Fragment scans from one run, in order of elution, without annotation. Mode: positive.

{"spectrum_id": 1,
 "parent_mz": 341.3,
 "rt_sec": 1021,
 "peak_list": [[111.1, 9], [133.1, 7], [173.1, 8], [175.1, 11], [183.7, 9], [196.3, 7], [267.0, 9], [269.2, 6], [271.1, 7], [312.1, 7], [336.2, 9], [338.4, 7], [339.1, 13], [341.3, 100]]}

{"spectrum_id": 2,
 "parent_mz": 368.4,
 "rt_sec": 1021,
 "peak_list": [[135.1, 6], [217.0, 7], [279.2, 7], [285.0, 7], [292.6, 7], [295.2, 8], [296.6, 10], [301.2, 7], [308.3, 7], [318.1, 6], [334.5, 8], [345.2, 7], [366.3, 7], [368.4, 100]]}

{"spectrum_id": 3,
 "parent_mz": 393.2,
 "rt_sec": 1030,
 "peak_list": [[83.4, 9], [123.7, 9], [203.2, 12], [221.2, 9], [222.2, 14], [276.2, 9], [276.6, 8], [285.2, 9], [290.2, 9], [374.3, 20], [391.3, 9], [393.2, 100], [393.3, 14], [393.4, 11]]}

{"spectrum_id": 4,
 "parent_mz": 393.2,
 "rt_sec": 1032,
 "peak_list": [[84.9, 8], [173.1, 8], [189.1, 9], [195.1, 8], [261.6, 8], [264.0, 11], [275.2, 8], [276.2, 14], [293.0, 8], [299.3, 8], [326.6, 8], [362.3, 8], [391.3, 8], [393.2, 100]]}

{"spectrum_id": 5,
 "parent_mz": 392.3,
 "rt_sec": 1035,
 "peak_list": [[59.5, 18], [127.5, 18], [129.2, 19], [139.1, 20], [196.1, 17], [216.7, 19], [262.2, 92], [263.2, 23], [285.3, 18], [341.2, 18], [374.3, 47], [375.3, 20], [383.3, 18], [392.3, 100]]}

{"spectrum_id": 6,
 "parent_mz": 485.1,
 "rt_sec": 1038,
 "peak_list": [[253.1, 10], [300.1, 10], [356.3, 8], [401.2, 9], [441.3, 9], [447.5, 11], [464.4, 10], [481.3, 9], [482.3, 15], [483.3, 9], [483.4, 13], [485.0, 8], [485.1, 100], [485.3, 8]]}

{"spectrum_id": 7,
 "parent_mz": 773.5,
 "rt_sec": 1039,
 "peak_list": [[135.1, 4], [159.0, 4], [237.2, 4], [243.1, 4], [335.3, 4], [396.9, 3], [495.3, 16], [496.3, 6], [498.9, 3], [519.3, 13], [520.3, 6], [755.8, 3], [773.4, 3], [773.5, 100]]}

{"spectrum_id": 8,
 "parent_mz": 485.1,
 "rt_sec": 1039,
 "peak_list": [[95.1, 3], [249.5, 4], [293.1, 3], [300.1, 3], [317.7, 4], [339.3, 4], [401.6, 3], [441.3, 4], [449.3, 3], [482.3, 4], [482.8, 3], [483.4, 3], [485.0, 3], [485.1, 100]]}

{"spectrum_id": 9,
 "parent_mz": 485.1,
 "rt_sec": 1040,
 "peak_list": [[100.7, 2], [163.1, 2], [226.2, 2], [297.5, 1], [357.4, 2], [404.3, 2], [442.3, 2], [482.3, 3], [482.4, 3], [482.8, 2], [483.3, 2], [483.4, 2], [485.1, 100], [485.2, 2]]}

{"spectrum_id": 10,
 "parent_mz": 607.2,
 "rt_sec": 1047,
 "peak_list": [[173.1, 10], [221.3, 7], [365.2, 7], [474.2, 9], [519.2, 14], [520.2, 10], [529.3, 7], [547.2, 13], [548.2, 7], [579.3, 13], [580.3, 11], [607.3, 100], [607.3, 8], [607.4, 8]]}

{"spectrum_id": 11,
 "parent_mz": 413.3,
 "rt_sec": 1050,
 "peak_list": [[164.2, 9], [167.8, 7], [197.1, 7], [236.6, 7], [301.1, 12], [309.5, 7], [371.2, 17], [375.3, 17], [394.1, 9], [410.4, 21], [411.3, 8], [411.4, 36], [413.2, 10], [413.3, 100]]}

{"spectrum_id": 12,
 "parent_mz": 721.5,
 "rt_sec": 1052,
 "peak_list": [[165.2, 8], [226.9, 8], [303.2, 9], [320.9, 9], [358.8, 8], [364.3, 8], [371.2, 8], [439.1, 8], [470.4, 9], [492.4, 9], [577.5, 16], [721.5, 100], [721.6, 10], [721.7, 8]]}

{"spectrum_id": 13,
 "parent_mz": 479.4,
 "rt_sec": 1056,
 "peak_list": [[122.7, 9], [252.2, 9], [261.1, 9], [322.3, 18], [345.2, 12], [361.5, 10], [406.4, 9], [421.4, 20], [459.4, 9], [461.4, 33], [463.4, 10], [477.3, 9], [479.4, 10], [479.4, 100]]}

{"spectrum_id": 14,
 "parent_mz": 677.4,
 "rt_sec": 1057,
 "peak_list": [[91.2, 9], [262.2, 10], [263.3, 10], [341.2, 9], [396.2, 9], [402.3, 9], [404.9, 9], [516.6, 13], [520.3, 9], [551.1, 9], [645.5, 14], [675.4, 8], [675.5, 13], [677.4, 100]]}

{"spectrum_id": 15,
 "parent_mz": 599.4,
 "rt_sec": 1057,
 "peak_list": [[49.2, 8], [133.1, 7], [146.2, 8], [159.0, 7], [173.1, 7], [227.0, 11], [359.8, 7], [423.4, 7], [461.3, 7], [481.9, 7], [553.3, 9], [585.3, 7], [599.4, 46], [599.4, 100]]}

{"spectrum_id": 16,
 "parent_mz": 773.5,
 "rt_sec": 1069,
 "peak_list": [[127.0, 6], [174.5, 6], [236.1, 6], [311.3, 16], [359.2, 7], [362.9, 6], [495.3, 22], [497.3, 10], [498.3, 6], [498.9, 6], [519.3, 21], [521.3, 11], [604.6, 7], [773.5, 100]]}

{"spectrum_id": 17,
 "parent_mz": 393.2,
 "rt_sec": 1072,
 "peak_list": [[71.7, 8], [114.6, 7], [137.0, 7], [145.0, 7], [213.1, 7], [236.2, 7], [255.2, 8], [287.7, 7], [308.5, 8], [317.3, 7], [330.1, 7], [371.5, 9], [391.2, 14], [393.2, 100]]}

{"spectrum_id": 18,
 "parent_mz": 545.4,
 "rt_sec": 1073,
 "peak_list": [[182.9, 10], [215.1, 9], [304.2, 10], [330.6, 9], [339.3, 9], [357.1, 8], [402.3, 8], [448.7, 9], [461.8, 10], [463.3, 9], [507.4, 9], [542.3, 8], [543.1, 20], [545.4, 100]]}

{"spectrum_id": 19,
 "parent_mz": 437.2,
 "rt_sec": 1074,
 "peak_list": [[153.9, 8], [181.1, 9], [217.1, 9], [251.1, 8], [263.4, 8], [284.3, 8], [301.5, 11], [357.3, 16], [360.6, 8], [371.1, 23], [372.2, 9], [422.3, 11], [433.9, 12], [437.2, 100]]}

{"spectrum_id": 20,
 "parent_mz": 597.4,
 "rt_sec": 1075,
 "peak_list": [[135.0, 8], [137.1, 8], [149.1, 8], [281.1, 8], [299.9, 10], [329.1, 7], [334.3, 7], [362.9, 10], [368.9, 8], [406.2, 7], [432.8, 8], [595.4, 8], [597.4, 100], [597.6, 7]]}

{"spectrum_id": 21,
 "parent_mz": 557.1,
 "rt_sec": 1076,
 "peak_list": [[173.1, 6], [215.1, 5], [226.9, 6], [315.3, 5], [371.2, 7], [387.1, 5], [443.8, 5], [529.7, 5], [554.3, 6], [554.4, 9], [554.9, 7], [555.3, 9], [555.5, 5], [557.2, 100]]}

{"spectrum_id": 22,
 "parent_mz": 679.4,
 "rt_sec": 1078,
 "peak_list": [[99.1, 2], [136.1, 4], [193.1, 3], [226.9, 3], [301.2, 3], [349.3, 2], [357.2, 3], [406.3, 3], [535.5, 3], [605.5, 3], [676.8, 2], [677.3, 3], [677.4, 8], [679.4, 100]]}

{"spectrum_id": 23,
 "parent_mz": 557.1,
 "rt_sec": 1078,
 "peak_list": [[103.7, 11], [185.7, 10], [190.0, 10], [197.1, 10], [227.0, 10], [235.1, 11], [245.2, 10], [459.8, 11], [540.0, 13], [554.3, 14], [555.4, 12], [557.1, 15], [557.2, 100], [557.4, 15]]}

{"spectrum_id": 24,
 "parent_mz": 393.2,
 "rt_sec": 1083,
 "peak_list": [[125.1, 7], [211.1, 5], [251.2, 7], [269.2, 5], [270.2, 4], [296.5, 3], [307.2, 3], [307.3, 4], [311.2, 5], [325.2, 3], [377.3, 5], [378.3, 4], [391.3, 5], [393.2, 100]]}

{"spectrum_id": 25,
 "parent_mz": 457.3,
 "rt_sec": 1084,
 "peak_list": [[110.3, 8], [129.0, 8], [171.1, 8], [191.1, 8], [264.0, 8], [315.2, 46], [316.2, 16], [333.2, 14], [393.2, 13], [411.3, 11], [447.4, 8], [455.3, 46], [455.4, 12], [457.3, 100]]}

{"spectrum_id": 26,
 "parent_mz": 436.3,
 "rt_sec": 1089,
 "peak_list": [[143.1, 3], [166.1, 3], [173.1, 3], [185.8, 3], [230.1, 3], [266.6, 3], [274.1, 3], [296.2, 3], [301.3, 3], [307.3, 3], [357.4, 7], [398.2, 3], [404.5, 3], [436.3, 100]]}

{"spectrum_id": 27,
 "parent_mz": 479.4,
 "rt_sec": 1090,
 "peak_list": [[111.5, 8], [225.1, 12], [321.3, 11], [355.2, 10], [390.2, 8], [395.9, 10], [401.3, 9], [461.4, 42], [462.4, 24], [463.4, 12], [477.4, 12], [479.2, 13], [479.4, 15], [479.4, 100]]}

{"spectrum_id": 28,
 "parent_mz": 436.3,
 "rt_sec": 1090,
 "peak_list": [[109.1, 1], [163.1, 1], [177.1, 1], [191.1, 1], [198.5, 1], [252.0, 1], [280.2, 1], [324.7, 1], [357.4, 5], [358.4, 1], [371.2, 1], [397.4, 1], [433.3, 1], [436.3, 100]]}

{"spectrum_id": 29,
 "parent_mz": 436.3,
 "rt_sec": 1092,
 "peak_list": [[150.0, 6], [164.6, 4], [203.5, 3], [249.4, 4], [301.1, 4], [301.3, 5], [357.4, 10], [366.3, 4], [371.2, 9], [433.3, 6], [433.3, 4], [434.2, 3], [436.1, 4], [436.3, 100]]}

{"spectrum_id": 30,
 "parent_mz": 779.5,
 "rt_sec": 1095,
 "peak_list": [[68.8, 9], [82.8, 9], [159.0, 9], [184.1, 29], [371.1, 9], [395.1, 8], [489.4, 8], [497.3, 8], [498.4, 8], [758.6, 9], [775.5, 28], [776.5, 17], [777.6, 10], [779.5, 100]]}

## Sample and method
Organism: Peltigera hymenina (lichen)
MS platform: maXis
Method: UHPLC C18, Maxis Q-TOF, positive ESI
Material: lichen surface scrape
Extract: 50:50 acetonitrile/water
Study: Peltigera sp Lichen Average Surface Scrape
MassIVE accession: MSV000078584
